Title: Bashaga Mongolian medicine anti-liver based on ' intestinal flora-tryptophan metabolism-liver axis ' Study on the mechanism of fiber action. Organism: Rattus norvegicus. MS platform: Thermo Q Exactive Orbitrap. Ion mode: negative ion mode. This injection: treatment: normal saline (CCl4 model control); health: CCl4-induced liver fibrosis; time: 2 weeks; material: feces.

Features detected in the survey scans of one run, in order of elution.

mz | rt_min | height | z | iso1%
258.0621 | 2.51 | 8.0e4 | - | -
345.0398 | 2.51 | 7.8e4 | - | -
308.0448 | 2.51 | 7.8e4 | - | -
164.0344 | 2.51 | 7.6e4 | - | -
130.0499 | 2.51 | 7.5e4 | - | -
280.0500 | 2.51 | 6.5e4 | - | -
263.0233 | 2.51 | 6.3e4 | - | -
346.1618 | 2.51 | 6.0e4 | - | -
171.0767 | 2.51 | 5.9e4 | - | -
219.0507 | 2.51 | 5.7e4 | - | -
373.1725 | 2.51 | 5.7e4 | - | -
314.1360 | 2.51 | 5.7e4 | - | -
140.0343 | 2.51 | 5.4e4 | - | -
317.0991 | 2.51 | 5.2e4 | - | -
226.0832 | 2.51 | 4.8e4 | - | -
318.0834 | 2.51 | 4.4e4 | - | -
266.0896 | 2.54 | 4.7e5 | - | -
259.1300 | 2.54 | 4.6e5 | - | -
267.0737 | 2.54 | 4.2e5 | - | -
227.0671 | 2.54 | 4.1e5 | - | -
204.9807 | 2.54 | 3.6e5 | - | -
230.0667 | 2.54 | 3.3e5 | - | -
216.9441 | 2.54 | 2.8e5 | - | -
248.0234 | 2.54 | 1.8e5 | - | -
529.1410 | 2.54 | 1.7e5 | - | -
273.0731 | 2.54 | 1.6e5 | - | -
340.1514 | 2.54 | 1.6e5 | - | -
243.0985 | 2.54 | 1.5e5 | - | -
272.0779 | 2.54 | 1.5e5 | - | -
174.0764 | 2.54 | 1.5e5 | - | -
218.0666 | 2.54 | 1.4e5 | - | -
275.0785 | 2.54 | 1.4e5 | - | -
515.1257 | 2.54 | 1.3e5 | - | -
221.0122 | 2.54 | 1.2e5 | - | -
209.0121 | 2.54 | 1.2e5 | - | -
267.0545 | 2.54 | 1.0e5 | - | -
495.1693 | 2.54 | 1.0e5 | - | -
432.1747 | 2.54 | 9.8e4 | - | -
175.0240 | 2.54 | 9.3e4 | - | -
285.1095 | 2.54 | 8.9e4 | - | -
478.1799 | 2.54 | 7.8e4 | - | -
306.1196 | 2.54 | 7.7e4 | - | -
343.1150 | 2.54 | 6.8e4 | - | -
315.1202 | 2.54 | 6.5e4 | - | -
289.1042 | 2.54 | 6.3e4 | - | -
319.0968 | 2.54 | 4.8e4 | - | -
261.0439 | 2.58 | 3.7e5 | - | -
108.0442 | 2.58 | 2.7e5 | - | -
161.0447 | 2.58 | 2.3e5 | - | -
276.0179 | 2.58 | 2.1e5 | - | -
230.1144 | 2.58 | 1.9e5 | - | -
364.1256 | 2.58 | 1.9e5 | - | -
250.0390 | 2.58 | 1.7e5 | - | -
205.0712 | 2.58 | 1.6e5 | - | -
281.9712 | 2.58 | 1.6e5 | - | -
278.0342 | 2.58 | 1.6e5 | - | -
291.9957 | 2.58 | 1.6e5 | - | -
247.0282 | 2.58 | 1.5e5 | - | -
214.0717 | 2.58 | 1.3e5 | - | -
249.0978 | 2.58 | 1.3e5 | - | -
173.0923 | 2.58 | 1.3e5 | - | -
257.0780 | 2.58 | 1.1e5 | - | -
316.1514 | 2.58 | 1.1e5 | - | -
239.0594 | 2.58 | 1.0e5 | - | -
382.1177 | 2.58 | 9.3e4 | - | -
237.0438 | 2.58 | 9.0e4 | - | -
262.0932 | 2.58 | 8.7e4 | - | -
306.0657 | 2.58 | 8.3e4 | - | -
205.0172 | 2.58 | 8.2e4 | - | -
415.1722 | 2.58 | 7.7e4 | - | -
234.0440 | 2.58 | 7.5e4 | - | -
209.0487 | 2.58 | 7.1e4 | - | -
322.0605 | 2.58 | 6.9e4 | - | -
196.0610 | 2.58 | 6.5e4 | - | -
333.0763 | 2.58 | 6.2e4 | - | -
255.1350 | 2.58 | 6.1e4 | - | -
241.1193 | 2.58 | 6.1e4 | - | -
377.1026 | 2.58 | 5.9e4 | - | -
259.0937 | 2.58 | 5.7e4 | - | -
127.0390 | 2.58 | 5.6e4 | - | -
208.0611 | 2.58 | 5.6e4 | - | -
344.1461 | 2.58 | 5.6e4 | - | -
281.1143 | 2.58 | 5.5e4 | - | -
307.0132 | 2.58 | 4.4e4 | - | -
255.0987 | 2.61 | 5.2e5 | - | -
186.0765 | 2.61 | 3.9e5 | - | -
303.1199 | 2.61 | 3.1e5 | - | -
262.0393 | 2.61 | 2.9e5 | - | -
220.0282 | 2.61 | 2.1e5 | - | -
264.9685 | 2.61 | 2.1e5 | - | -
264.0552 | 2.61 | 1.8e5 | - | -
215.1033 | 2.61 | 1.8e5 | - | -
417.0975 | 2.61 | 1.5e5 | - | -
298.0604 | 2.61 | 1.4e5 | - | -
294.0657 | 2.61 | 1.2e5 | - | -
339.0760 | 2.61 | 1.1e5 | - | -
212.0560 | 2.61 | 1.1e5 | - | -
191.0919 | 2.61 | 1.0e5 | - | -
295.0494 | 2.61 | 9.6e4 | - | -
293.0339 | 2.61 | 8.6e4 | - | -
136.0393 | 2.61 | 8.1e4 | - | -
247.0823 | 2.61 | 8.1e4 | - | -
387.1416 | 2.61 | 7.0e4 | - | -
289.0863 | 2.61 | 6.9e4 | - | -
239.0672 | 2.61 | 6.8e4 | - | -
288.0728 | 2.61 | 6.1e4 | - | -
299.0888 | 2.61 | 6.0e4 | - | -
185.0449 | 2.61 | 5.9e4 | - | -
326.1359 | 2.61 | 5.6e4 | - | -
237.0619 | 2.61 | 5.3e4 | - | -
270.0621 | 2.61 | 5.0e4 | - | -
421.0811 | 2.61 | 5.0e4 | - | -
309.0653 | 2.61 | 5.0e4 | - | -
245.0666 | 2.61 | 5.0e4 | - | -
274.0397 | 2.61 | 4.9e4 | - | -
313.1047 | 2.61 | 4.7e4 | - | -
309.1100 | 2.61 | 4.4e4 | - | -
184.0608 | 2.65 | 4.7e5 | - | -
287.0888 | 2.65 | 4.1e5 | - | -
233.0124 | 2.65 | 2.4e5 | - | -
188.0922 | 2.65 | 2.4e5 | - | -
382.1007 | 2.65 | 1.7e5 | - | -
215.1397 | 2.65 | 1.3e5 | - | -
235.1185 | 2.65 | 1.2e5 | - | -
317.1356 | 2.65 | 9.3e4 | - | -
288.0552 | 2.65 | 9.0e4 | - | -
308.0799 | 2.65 | 8.3e4 | - | -
344.1830 | 2.65 | 8.1e4 | - | -
347.1461 | 2.65 | 7.9e4 | - | -
221.0487 | 2.65 | 7.9e4 | - | -
286.0028 | 2.65 | 7.7e4 | - | -
256.0828 | 2.65 | 7.6e4 | - | -
229.0351 | 2.65 | 7.4e4 | - | -
276.1090 | 2.65 | 7.1e4 | - | -
239.0361 | 2.65 | 7.0e4 | - | -
125.0346 | 2.65 | 6.7e4 | - | -
330.1671 | 2.65 | 6.3e4 | - | -
283.1302 | 2.65 | 6.1e4 | - | -
337.0604 | 2.65 | 5.8e4 | - | -
327.1201 | 2.65 | 5.4e4 | - | -
285.0731 | 2.65 | 5.2e4 | - | -
204.0333 | 2.65 | 4.9e4 | - | -
329.1356 | 2.65 | 4.5e4 | - | -
173.0811 | 2.68 | 3.9e5 | - | -
246.0983 | 2.68 | 2.7e5 | - | -
171.0655 | 2.68 | 1.4e5 | - | -
223.0645 | 2.68 | 1.3e5 | - | -
242.0670 | 2.68 | 1.3e5 | - | -
243.0509 | 2.68 | 1.2e5 | - | -
293.1147 | 2.68 | 1.1e5 | - | -
211.0720 | 2.68 | 9.1e4 | - | -
255.9921 | 2.68 | 8.8e4 | - | -
179.0377 | 2.68 | 8.0e4 | - | -
229.1192 | 2.68 | 7.8e4 | - | -
244.1191 | 2.68 | 7.1e4 | - | -
219.0871 | 2.68 | 6.9e4 | - | -
253.0751 | 2.68 | 6.4e4 | - | -
303.0182 | 2.68 | 6.3e4 | - | -
349.1072 | 2.68 | 5.5e4 | - | -
261.0620 | 2.68 | 5.3e4 | - | -
242.1033 | 2.68 | 4.6e4 | - | -
307.0860 | 2.72 | 5.2e5 | - | -
215.0017 | 2.72 | 3.8e5 | - | -
230.9599 | 2.72 | 3.6e5 | - | -
295.0858 | 2.72 | 3.0e5 | - | -
258.0985 | 2.72 | 3.0e5 | - | -
264.0914 | 2.72 | 2.5e5 | - | -
164.0709 | 2.72 | 1.9e5 | - | -
230.1032 | 2.72 | 1.7e5 | - | -
271.0938 | 2.72 | 1.5e5 | - | -
289.0503 | 2.72 | 1.4e5 | - | -
251.0598 | 2.72 | 1.4e5 | - | -
178.0503 | 2.72 | 1.4e5 | - | -
220.0648 | 2.72 | 1.4e5 | - | -
193.0170 | 2.72 | 1.4e5 | - | -
229.9886 | 2.72 | 1.4e5 | - | -
244.1304 | 2.72 | 1.3e5 | - | -
279.0546 | 2.72 | 1.3e5 | - | -
226.0718 | 2.72 | 1.2e5 | - | -
321.1556 | 2.72 | 1.1e5 | - | -
218.0126 | 2.72 | 1.1e5 | - | -
166.0501 | 2.72 | 1.0e5 | - | -
225.0878 | 2.72 | 1.0e5 | - | -
213.9571 | 2.72 | 1.0e5 | - | -
228.0511 | 2.72 | 1.0e5 | - | -
333.0290 | 2.72 | 9.0e4 | - | -
334.1413 | 2.72 | 8.3e4 | - | -
753.2766 | 2.72 | 8.1e4 | - | -
284.0597 | 2.72 | 7.8e4 | - | -
246.9912 | 2.72 | 7.7e4 | - | -
216.0127 | 2.72 | 7.5e4 | - | -
358.1988 | 2.72 | 7.5e4 | - | -
328.0525 | 2.72 | 7.1e4 | - | -
301.1408 | 2.72 | 6.6e4 | - | -
364.1073 | 2.72 | 6.0e4 | - | -
270.0986 | 2.72 | 5.7e4 | - | -
205.1077 | 2.72 | 5.7e4 | - | -
143.0340 | 2.72 | 5.2e4 | - | -
334.0602 | 2.72 | 4.9e4 | - | -
162.0188 | 2.76 | 4.5e5 | - | -
